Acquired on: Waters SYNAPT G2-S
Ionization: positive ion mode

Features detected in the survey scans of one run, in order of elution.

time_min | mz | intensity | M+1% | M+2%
3.67 | 585.805 | 2.0e2 | - | -
3.67 | 248.933 | 1.9e2 | - | -
3.67 | 218.966 | 1.5e2 | - | -
3.68 | 211.938 | 4.5e2 | - | -
3.68 | 515.840 | 4.1e2 | - | -
3.68 | 248.937 | 3.3e2 | - | -
3.68 | 462.852 | 3.3e2 | - | -
3.68 | 229.932 | 2.8e2 | - | -
3.68 | 282.979 | 2.3e2 | - | -
3.70 | 283.929 | 5.1e2 | - | -
3.70 | 422.884 | 3.9e2 | - | -
3.70 | 330.931 | 3.9e2 | - | -
3.70 | 432.847 | 3.6e2 | - | -
3.70 | 301.918 | 3.5e2 | - | -
3.70 | 104.018 | 2.7e2 | - | -
3.70 | 286.928 | 2.2e2 | - | -
3.70 | 544.785 | 2.0e2 | - | -
3.72 | 356.881 | 4.9e2 | - | -
3.72 | 328.891 | 4.8e2 | - | -
3.72 | 246.945 | 4.0e2 | - | -
3.72 | 342.909 | 3.4e2 | - | -
3.72 | 218.927 | 3.3e2 | - | -
3.72 | 201.002 | 3.1e2 | - | -
3.72 | 168.969 | 2.3e2 | - | -
3.72 | 344.937 | 1.9e2 | - | -
3.75 | 274.929 | 4.1e2 | - | -
3.75 | 428.868 | 3.1e2 | - | -
3.75 | 208.969 | 2.9e2 | - | -
3.75 | 522.817 | 2.0e2 | - | -
3.75 | 374.864 | 1.9e2 | - | -
3.75 | 476.824 | 1.8e2 | - | -
3.76 | 252.943 | 4.4e2 | - | -
3.76 | 416.849 | 4.3e2 | - | -
3.76 | 254.947 | 3.9e2 | - | -
3.76 | 322.907 | 3.5e2 | - | -
3.76 | 336.873 | 3.4e2 | - | -
3.76 | 333.910 | 3.2e2 | - | -
3.76 | 388.910 | 3.0e2 | - | -
3.76 | 387.896 | 2.9e2 | - | -
3.76 | 235.979 | 2.4e2 | - | -
3.76 | 480.857 | 2.4e2 | - | -
3.76 | 290.936 | 2.3e2 | - | -
3.78 | 328.876 | 5.1e2 | - | -
3.78 | 366.879 | 4.2e2 | - | -
3.78 | 283.887 | 4.0e2 | - | -
3.78 | 266.884 | 3.8e2 | - | -
3.78 | 240.928 | 3.8e2 | - | -
3.78 | 390.897 | 3.3e2 | - | -
3.78 | 160.006 | 2.4e2 | - | -
3.78 | 191.991 | 2.4e2 | - | -
3.78 | 198.942 | 2.2e2 | - | -
3.78 | 413.869 | 2.2e2 | - | -
3.78 | 672.732 | 1.8e2 | - | -
3.80 | 284.897 | 3.7e2 | - | -
3.80 | 214.917 | 3.7e2 | - | -
3.80 | 388.899 | 3.3e2 | - | -
3.80 | 200.974 | 3.1e2 | - | -
3.80 | 431.831 | 3.0e2 | - | -
3.80 | 138.976 | 2.9e2 | - | -
3.80 | 339.932 | 2.8e2 | - | -
3.80 | 217.941 | 2.6e2 | - | -
3.80 | 236.168 | 2.4e2 | - | -
3.80 | 211.943 | 2.4e2 | - | -
3.80 | 336.934 | 2.0e2 | - | -
3.80 | 163.000 | 1.7e2 | - | -
3.82 | 448.879 | 5.3e2 | - | -
3.82 | 432.863 | 4.9e2 | - | -
3.82 | 328.887 | 4.0e2 | - | -
3.82 | 372.906 | 3.5e2 | - | -
3.82 | 508.864 | 2.5e2 | - | -
3.82 | 243.948 | 2.1e2 | - | -
3.82 | 295.907 | 1.9e2 | - | -
3.83 | 212.964 | 5.3e2 | - | -
3.83 | 400.903 | 4.7e2 | - | -
3.83 | 516.846 | 3.6e2 | - | -
3.83 | 219.428 | 3.3e2 | - | -
3.83 | 105.004 | 3.2e2 | - | -
3.83 | 224.943 | 3.1e2 | - | -
3.83 | 258.951 | 3.0e2 | - | -
3.83 | 217.105 | 2.9e2 | - | -
3.85 | 228.923 | 3.7e2 | - | -
3.85 | 411.928 | 2.9e2 | - | -
3.85 | 504.878 | 2.7e2 | - | -
3.85 | 416.899 | 2.7e2 | - | -
3.85 | 111.969 | 2.0e2 | - | -
3.85 | 520.851 | 2.0e2 | - | -
3.87 | 399.855 | 5.3e2 | - | -
3.87 | 268.959 | 4.5e2 | - | -
3.87 | 434.846 | 3.3e2 | - | -
3.87 | 474.821 | 2.7e2 | - | -
3.87 | 182.962 | 2.2e2 | - | -
3.88 | 364.880 | 4.7e2 | - | -
3.88 | 301.919 | 4.5e2 | - | -
3.88 | 206.955 | 3.4e2 | - | -
3.88 | 264.930 | 3.2e2 | - | -
3.88 | 365.882 | 2.8e2 | - | -
3.88 | 208.916 | 2.8e2 | - | -
3.88 | 344.861 | 2.4e2 | - | -
3.88 | 241.451 | 2.2e2 | - | -
3.90 | 328.880 | 5.6e2 | - | -
3.90 | 430.886 | 4.9e2 | - | -
3.90 | 280.911 | 4.4e2 | - | -
3.90 | 271.912 | 3.8e2 | - | -
3.90 | 220.937 | 3.6e2 | - | -
3.90 | 462.849 | 3.1e2 | - | -
3.90 | 348.935 | 2.9e2 | - | -
3.90 | 265.932 | 2.7e2 | - | -
3.92 | 500.844 | 5.4e2 | - | -
3.92 | 398.898 | 4.6e2 | - | -
3.92 | 214.917 | 4.0e2 | - | -
3.92 | 242.950 | 3.2e2 | - | -
3.92 | 137.964 | 3.0e2 | - | -
3.92 | 345.909 | 2.7e2 | - | -
3.92 | 568.825 | 2.2e2 | - | -
3.92 | 321.880 | 2.1e2 | - | -
3.92 | 519.802 | 1.6e2 | - | -
3.94 | 208.991 | 4.5e2 | - | -
3.94 | 406.840 | 3.8e2 | - | -
3.94 | 238.983 | 3.1e2 | - | -
3.94 | 484.814 | 3.0e2 | - | -
3.94 | 230.890 | 2.6e2 | - | -
3.94 | 198.984 | 2.4e2 | - | -
3.94 | 325.900 | 2.3e2 | - | -
3.95 | 310.922 | 6.0e2 | - | -
3.95 | 251.915 | 5.8e2 | - | -
3.95 | 259.963 | 4.4e2 | - | -
3.95 | 142.966 | 3.3e2 | - | -
3.95 | 612.760 | 3.0e2 | - | -
3.95 | 281.985 | 2.5e2 | - | -
3.95 | 179.064 | 2.4e2 | - | -
3.95 | 244.904 | 2.3e2 | - | -
3.95 | 343.897 | 2.2e2 | - | -
3.95 | 124.956 | 2.2e2 | - | -
3.97 | 258.964 | 6.1e2 | - | -
3.97 | 227.925 | 5.6e2 | - | -
3.97 | 284.925 | 5.1e2 | - | -
3.97 | 414.856 | 4.9e2 | - | -
3.97 | 455.857 | 3.4e2 | - | -
3.97 | 368.887 | 3.3e2 | - | -
3.97 | 354.890 | 3.3e2 | - | -
3.97 | 272.888 | 3.0e2 | - | -
3.97 | 454.901 | 2.9e2 | - | -
3.97 | 301.929 | 2.8e2 | - | -
3.97 | 204.929 | 2.2e2 | - | -
3.97 | 174.128 | 2.2e2 | - | -
3.97 | 554.804 | 2.2e2 | - | -
3.97 | 456.895 | 2.0e2 | - | -
3.99 | 240.926 | 4.3e2 | - | -
3.99 | 256.918 | 3.8e2 | - | -
3.99 | 170.097 | 3.7e2 | - | -
3.99 | 374.876 | 3.2e2 | - | -
3.99 | 212.931 | 2.9e2 | - | -
3.99 | 191.990 | 2.6e2 | - | -
3.99 | 380.896 | 2.4e2 | - | -
3.99 | 286.957 | 2.3e2 | - | -
3.99 | 578.814 | 2.2e2 | - | -
3.99 | 159.059 | 1.7e2 | - | -
4.00 | 329.926 | 5.3e2 | - | -
4.00 | 361.890 | 4.9e2 | - | -
4.00 | 219.926 | 4.6e2 | - | -
4.00 | 364.887 | 4.4e2 | - | -
4.00 | 378.895 | 4.3e2 | - | -
4.00 | 328.875 | 4.0e2 | - | -
4.00 | 146.031 | 3.6e2 | - | -
4.00 | 248.967 | 2.9e2 | - | -
4.00 | 540.816 | 2.8e2 | - | -
4.02 | 354.857 | 4.9e2 | - | -
4.02 | 492.817 | 3.0e2 | - | -
4.02 | 278.920 | 2.7e2 | - | -
4.02 | 270.918 | 2.6e2 | - | -
4.02 | 423.219 | 2.3e2 | - | -
4.02 | 408.911 | 1.7e2 | - | -
4.04 | 294.905 | 5.0e2 | - | -
4.04 | 254.947 | 4.5e2 | - | -
4.04 | 322.910 | 3.7e2 | - | -
4.04 | 512.811 | 3.1e2 | - | -
4.04 | 316.908 | 3.1e2 | - | -
4.04 | 112.968 | 2.7e2 | - | -
4.04 | 406.904 | 2.7e2 | - | -
4.04 | 295.058 | 2.6e2 | - | -
4.04 | 402.913 | 2.5e2 | - | -
4.06 | 452.844 | 4.8e2 | - | -
4.06 | 388.909 | 4.2e2 | - | -
4.06 | 480.852 | 3.6e2 | - | -
4.06 | 240.959 | 2.9e2 | - | -
4.06 | 185.968 | 2.7e2 | - | -
4.06 | 148.949 | 2.7e2 | - | -
4.06 | 340.879 | 2.6e2 | - | -
4.06 | 572.789 | 2.4e2 | - | -
4.06 | 221.940 | 2.3e2 | - | -
4.06 | 470.852 | 2.2e2 | - | -
4.06 | 281.967 | 2.0e2 | - | -
4.08 | 498.834 | 5.8e2 | - | -
4.08 | 360.889 | 5.7e2 | - | -
4.08 | 344.902 | 5.1e2 | - | -
4.08 | 178.971 | 4.2e2 | - | -
4.08 | 190.932 | 3.3e2 | - | -
4.08 | 412.871 | 3.2e2 | - | -
4.08 | 249.415 | 3.0e2 | - | -
4.08 | 379.194 | 3.0e2 | - | -
